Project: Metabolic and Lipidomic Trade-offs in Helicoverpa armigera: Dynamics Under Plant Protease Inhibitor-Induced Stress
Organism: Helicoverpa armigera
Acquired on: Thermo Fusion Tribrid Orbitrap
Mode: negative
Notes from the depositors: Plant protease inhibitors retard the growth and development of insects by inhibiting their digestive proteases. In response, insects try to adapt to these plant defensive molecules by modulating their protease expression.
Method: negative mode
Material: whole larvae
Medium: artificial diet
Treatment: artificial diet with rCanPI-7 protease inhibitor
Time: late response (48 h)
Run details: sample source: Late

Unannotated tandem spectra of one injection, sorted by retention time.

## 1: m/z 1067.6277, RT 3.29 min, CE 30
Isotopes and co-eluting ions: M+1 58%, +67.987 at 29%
199.129 / 30; 281.249 / 999; 478.295 / 562; 530.654 / 34

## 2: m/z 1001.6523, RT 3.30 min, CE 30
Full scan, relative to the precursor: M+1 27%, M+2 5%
214.048 / 37; 281.249 / 999; 282.252 / 784; 283.255 / 228; 478.294 / 121;
479.297 / 129; 480.300 / 87

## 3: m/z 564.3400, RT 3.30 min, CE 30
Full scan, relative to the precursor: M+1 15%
224.069 / 45; 279.233 / 999; 504.310 / 168

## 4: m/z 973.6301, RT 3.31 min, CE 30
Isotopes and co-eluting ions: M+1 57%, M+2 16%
196.038 / 34; 255.233 / 340; 281.249 / 999; 452.279 / 202; 478.296 / 151

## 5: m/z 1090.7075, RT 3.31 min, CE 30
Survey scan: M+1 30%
77.107 / 80; 117.924 / 83; 138.069 / 80; 281.249 / 940; 282.252 / 999;
283.255 / 444; 331.679 / 98; 398.755 / 86; 407.694 / 148; 420.479 / 102;
485.983 / 90; 506.325 / 226; 507.328 / 294; 508.331 / 346; 509.334 / 148;
512.577 / 81; 520.282 / 95; 674.332 / 86; 964.951 / 91

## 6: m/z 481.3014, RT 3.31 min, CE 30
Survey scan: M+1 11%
216.053 / 34; 256.236 / 43; 281.249 / 271; 282.252 / 999; 283.255 / 523;
284.258 / 713

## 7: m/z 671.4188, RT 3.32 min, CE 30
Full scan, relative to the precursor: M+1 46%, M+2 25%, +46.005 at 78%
90.980 / 37; 203.930 / 41; 233.155 / 54; 257.155 / 109; 277.181 / 152;
379.186 / 52; 599.016 / 46; 653.407 / 999; 671.419 / 99

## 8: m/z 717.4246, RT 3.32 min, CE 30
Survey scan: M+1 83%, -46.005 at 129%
85.889 / 55; 90.908 / 48; 91.127 / 44; 95.958 / 42; 131.851 / 54;
149.978 / 45; 154.868 / 54; 157.963 / 53; 171.005 / 50; 287.313 / 52;
316.730 / 50; 369.996 / 49; 384.342 / 61; 385.427 / 56; 486.788 / 49;
518.915 / 45; 605.770 / 57; 653.407 / 999

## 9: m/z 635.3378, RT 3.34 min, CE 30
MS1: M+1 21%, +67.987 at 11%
112.985 / 999; 113.989 / 91; 281.248 / 53; 282.252 / 43

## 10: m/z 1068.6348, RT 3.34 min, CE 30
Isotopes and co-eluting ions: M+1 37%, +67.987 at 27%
75.880 / 48; 87.928 / 51; 110.112 / 52; 120.898 / 63; 146.988 / 62;
281.249 / 999; 282.252 / 492; 312.952 / 61; 406.124 / 55; 478.294 / 375;
479.298 / 365; 797.916 / 61

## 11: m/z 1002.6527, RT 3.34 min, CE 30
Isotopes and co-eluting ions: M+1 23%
115.923 / 53; 139.119 / 57; 141.950 / 50; 220.090 / 54; 281.249 / 881;
282.252 / 999; 283.255 / 427; 284.258 / 71; 407.302 / 72; 407.329 / 58;
448.086 / 56; 449.551 / 58; 478.293 / 59; 479.299 / 128; 480.301 / 173;
494.767 / 62; 929.007 / 67

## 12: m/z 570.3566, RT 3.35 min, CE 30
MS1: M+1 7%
84.865 / 56; 94.118 / 62; 99.870 / 60; 99.971 / 62; 112.960 / 61;
169.945 / 61; 212.993 / 58; 216.169 / 69; 222.947 / 67; 281.249 / 348;
282.252 / 633; 283.255 / 999; 284.257 / 480; 285.260 / 263; 510.337 / 177;
518.698 / 67

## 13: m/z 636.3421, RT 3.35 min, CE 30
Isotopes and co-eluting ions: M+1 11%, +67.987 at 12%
112.986 / 999; 114.989 / 152; 130.074 / 133; 259.117 / 116; 259.133 / 135;
263.774 / 108; 281.249 / 413; 429.204 / 115; 627.090 / 131; 631.219 / 127

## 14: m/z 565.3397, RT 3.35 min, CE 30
148.810 / 41; 148.819 / 54; 148.829 / 94; 148.839 / 98; 148.849 / 53;
148.858 / 32; 279.233 / 453; 280.236 / 999; 387.209 / 30; 505.314 / 217

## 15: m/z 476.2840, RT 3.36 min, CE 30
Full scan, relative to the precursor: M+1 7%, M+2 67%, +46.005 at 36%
196.038 / 54; 279.233 / 999

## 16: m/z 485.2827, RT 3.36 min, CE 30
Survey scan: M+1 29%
173.485 / 34; 485.283 / 999

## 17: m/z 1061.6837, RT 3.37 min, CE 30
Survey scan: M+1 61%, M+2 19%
75.893 / 37; 106.018 / 52; 141.976 / 43; 178.826 / 43; 224.070 / 50;
255.233 / 539; 281.249 / 999; 377.340 / 42; 407.241 / 54; 420.420 / 40;
427.981 / 45; 480.309 / 517; 506.325 / 451; 517.623 / 41; 529.108 / 40;
618.216 / 44; 690.460 / 44; 903.485 / 42; 1032.595 / 46

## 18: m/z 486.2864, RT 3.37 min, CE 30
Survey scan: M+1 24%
133.117 / 11; 133.142 / 10; 134.135 / 11; 170.810 / 11; 357.846 / 10;
405.158 / 10; 463.186 / 11; 486.286 / 999

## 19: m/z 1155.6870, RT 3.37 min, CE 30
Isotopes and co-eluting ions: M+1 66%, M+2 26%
75.942 / 68; 95.871 / 68; 104.133 / 65; 112.986 / 999; 117.917 / 65;
187.043 / 79; 251.928 / 84; 281.249 / 414; 284.049 / 88; 379.759 / 78;
407.156 / 110; 443.239 / 77; 503.692 / 83; 506.327 / 179; 569.178 / 78;
618.565 / 71; 625.365 / 90; 838.323 / 81; 914.675 / 88; 1056.821 / 75;
1093.430 / 81

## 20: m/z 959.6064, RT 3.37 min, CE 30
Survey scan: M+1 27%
78.022 / 42; 91.920 / 37; 112.085 / 41; 156.030 / 38; 214.049 / 61;
224.747 / 40; 281.249 / 999; 282.252 / 875; 283.255 / 215; 342.069 / 39;
436.532 / 39; 478.293 / 61; 479.298 / 92; 480.300 / 108; 592.721 / 44

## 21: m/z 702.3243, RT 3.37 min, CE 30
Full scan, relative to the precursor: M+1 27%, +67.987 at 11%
110.095 / 44; 110.111 / 37; 112.986 / 999; 204.042 / 36; 250.096 / 41;
258.898 / 46; 281.250 / 76

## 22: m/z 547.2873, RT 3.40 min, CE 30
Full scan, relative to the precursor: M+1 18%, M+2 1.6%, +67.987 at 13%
281.249 / 376; 282.252 / 999; 479.297 / 118

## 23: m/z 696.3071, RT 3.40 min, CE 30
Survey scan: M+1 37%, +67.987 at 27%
125.833 / 53; 146.961 / 369; 174.956 / 999; 327.835 / 51; 486.312 / 49;
592.389 / 47

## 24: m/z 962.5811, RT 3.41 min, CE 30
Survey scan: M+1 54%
281.249 / 999; 478.295 / 103

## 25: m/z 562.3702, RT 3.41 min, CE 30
148.808 / 46; 148.818 / 99; 148.827 / 162; 148.838 / 171; 148.847 / 98;
148.857 / 73; 148.903 / 52; 162.094 / 51; 263.326 / 46; 277.217 / 67;
279.233 / 87; 281.249 / 999; 478.297 / 60

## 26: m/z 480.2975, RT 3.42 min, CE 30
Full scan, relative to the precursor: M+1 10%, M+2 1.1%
281.249 / 556; 282.252 / 537; 283.255 / 999

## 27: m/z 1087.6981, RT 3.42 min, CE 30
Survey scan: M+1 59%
281.249 / 999; 506.325 / 481

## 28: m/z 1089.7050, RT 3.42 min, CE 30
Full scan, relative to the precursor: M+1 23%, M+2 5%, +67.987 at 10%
163.961 / 37; 242.078 / 47; 281.249 / 999; 282.252 / 902; 283.255 / 212;
361.987 / 40; 396.133 / 39; 479.104 / 40; 506.326 / 262; 507.329 / 396;
508.333 / 229; 528.389 / 38; 549.861 / 39; 670.034 / 46; 687.153 / 52;
823.248 / 45

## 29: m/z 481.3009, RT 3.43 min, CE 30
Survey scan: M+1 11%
256.236 / 34; 281.249 / 254; 282.252 / 999; 283.255 / 573; 284.258 / 703

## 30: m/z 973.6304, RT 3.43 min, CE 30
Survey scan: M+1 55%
221.866 / 32; 255.233 / 233; 281.249 / 999; 396.284 / 32; 452.280 / 109;
478.292 / 153; 553.534 / 38; 616.055 / 30; 683.516 / 34; 859.496 / 36;
913.289 / 37
